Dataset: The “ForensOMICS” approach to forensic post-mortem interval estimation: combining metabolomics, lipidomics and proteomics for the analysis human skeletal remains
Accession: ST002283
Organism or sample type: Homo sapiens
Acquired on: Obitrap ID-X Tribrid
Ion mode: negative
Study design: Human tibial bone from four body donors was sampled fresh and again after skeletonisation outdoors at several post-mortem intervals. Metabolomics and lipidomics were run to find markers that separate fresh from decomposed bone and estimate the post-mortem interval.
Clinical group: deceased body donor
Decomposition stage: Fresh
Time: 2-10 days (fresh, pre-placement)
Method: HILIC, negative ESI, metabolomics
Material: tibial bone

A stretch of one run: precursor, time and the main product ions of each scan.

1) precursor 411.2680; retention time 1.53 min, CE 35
392.963/100,
109.970/87,
228.059/87,
168.093/87

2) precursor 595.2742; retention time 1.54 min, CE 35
112.985/100,
482.839/64,
387.372/59,
144.868/55,
317.268/54,
260.109/51

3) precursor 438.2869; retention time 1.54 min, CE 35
351.250/100,
393.921/98,
165.028/96,
387.298/94,
79.076/87,
71.924/76

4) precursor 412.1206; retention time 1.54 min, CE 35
112.985/100,
68.995/46,
179.013/5,
113.988/5,
400.943/5,
156.816/5,
142.153/4,
166.866/4,
104.967/4,
116.047/4

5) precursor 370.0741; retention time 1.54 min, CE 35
112.985/100,
68.995/65,
362.138/5,
302.844/4

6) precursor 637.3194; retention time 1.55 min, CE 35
112.985/100,
341.148/34,
380.322/31,
180.168/30,
192.164/30,
226.152/29,
362.319/29,
201.871/29,
286.298/29,
319.158/28

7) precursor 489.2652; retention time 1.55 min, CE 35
112.985/100,
68.995/35,
180.822/3,
383.265/3,
326.772/3,
181.108/3,
147.815/3,
138.091/3,
279.942/3,
80.100/2

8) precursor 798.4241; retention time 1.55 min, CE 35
714.983/100,
715.749/89,
246.086/86,
233.776/74,
112.984/72,
137.833/58,
126.902/57,
132.979/54,
102.015/43,
89.071/36

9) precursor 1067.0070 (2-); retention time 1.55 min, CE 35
173.405/100,
1920.360/18,
962.054/16,
1801.304/15,
1129.097/14,
209.737/14,
288.756/14,
233.482/14,
358.458/13,
323.514/13

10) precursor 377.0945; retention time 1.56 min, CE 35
112.985/100,
68.995/44,
145.061/21,
263.102/19,
331.264/3,
274.824/2,
338.722/2,
127.050/2,
92.995/2,
331.158/2

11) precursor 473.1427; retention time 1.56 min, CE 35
112.985/100,
68.995/26,
473.144/17,
297.111/9,
113.024/7,
395.664/4,
258.770/4,
344.816/4,
142.858/3,
83.069/3

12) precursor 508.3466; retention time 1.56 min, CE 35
178.050/100,
134.060/27,
417.122/6,
351.666/6,
464.386/6,
186.893/5,
207.071/5,
295.282/5,
75.930/5,
82.017/5

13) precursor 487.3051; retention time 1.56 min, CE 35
112.985/100,
68.995/46,
142.976/13,
409.741/12,
123.108/12,
473.085/11,
90.060/10,
249.223/10,
248.775/9

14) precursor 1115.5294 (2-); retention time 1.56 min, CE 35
173.408/100,
1115.518/42,
1049.008/20,
263.121/17,
475.142/16,
514.223/16,
371.371/16,
417.390/14,
210.686/14,
179.735/14

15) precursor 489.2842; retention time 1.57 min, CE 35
112.985/100,
68.995/39,
378.027/3,
153.014/3,
122.069/3,
266.955/3,
291.184/3,
78.083/3,
73.904/3,
73.086/3

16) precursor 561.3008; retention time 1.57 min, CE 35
112.985/100,
503.935/14,
152.097/12,
353.685/12,
167.098/12,
73.891/11,
73.014/10

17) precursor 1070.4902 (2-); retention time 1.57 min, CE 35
173.402/100,
173.411/67,
1070.498/19,
510.256/10,
402.258/9,
522.410/9,
689.710/9,
289.397/9,
327.962/8,
356.598/8

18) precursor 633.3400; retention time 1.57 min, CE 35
492.019/100,
175.061/98,
345.918/98,
121.952/88,
265.898/86

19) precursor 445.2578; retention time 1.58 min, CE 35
112.985/100,
68.995/37,
173.405/2

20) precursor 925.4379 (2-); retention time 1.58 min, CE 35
173.405/100,
925.441/50,
879.429/8,
259.424/7,
1715.932/7,
525.792/7,
405.367/6,
307.837/6,
614.642/6,
370.332/6

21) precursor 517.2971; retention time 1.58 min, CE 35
112.985/100,
307.860/8,
454.085/7,
118.888/7,
204.088/7,
421.165/7,
168.069/7,
365.003/7,
160.194/7

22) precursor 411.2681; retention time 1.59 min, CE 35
112.985/100,
70.996/99,
69.937/86,
393.195/84,
214.026/78

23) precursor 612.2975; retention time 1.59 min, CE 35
112.985/100,
197.119/14,
461.293/14,
145.839/13,
453.545/13,
340.047/13

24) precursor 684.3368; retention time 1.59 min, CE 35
112.985/100,
576.068/16,
286.289/15,
104.129/15,
84.952/14

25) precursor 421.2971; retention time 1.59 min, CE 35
89.024/100,
316.981/39,
266.984/19,
68.995/7,
336.987/6,
104.098/6,
111.869/6,
258.138/6

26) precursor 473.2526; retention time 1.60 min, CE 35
112.985/100,
68.995/46,
297.112/8,
210.270/6,
138.100/6,
70.021/5,
148.106/5,
314.806/5,
96.088/5,
146.179/5

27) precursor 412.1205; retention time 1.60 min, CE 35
112.985/100,
68.995/50,
168.988/42,
368.975/38,
113.988/13,
218.985/13,
342.412/5,
231.015/5,
166.917/5

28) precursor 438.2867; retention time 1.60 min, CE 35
263.145/100,
407.855/93,
334.274/92,
311.035/86

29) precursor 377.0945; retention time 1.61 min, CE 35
112.985/100,
68.995/46,
145.061/18,
263.102/15,
292.982/7,
127.050/4,
271.788/3,
157.164/3,
369.087/3,
331.266/3

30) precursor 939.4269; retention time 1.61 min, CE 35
893.445/100,
232.930/68,
820.558/62,
210.766/60,
537.331/60,
415.502/58,
501.921/55,
269.968/55,
178.807/52,
262.796/52
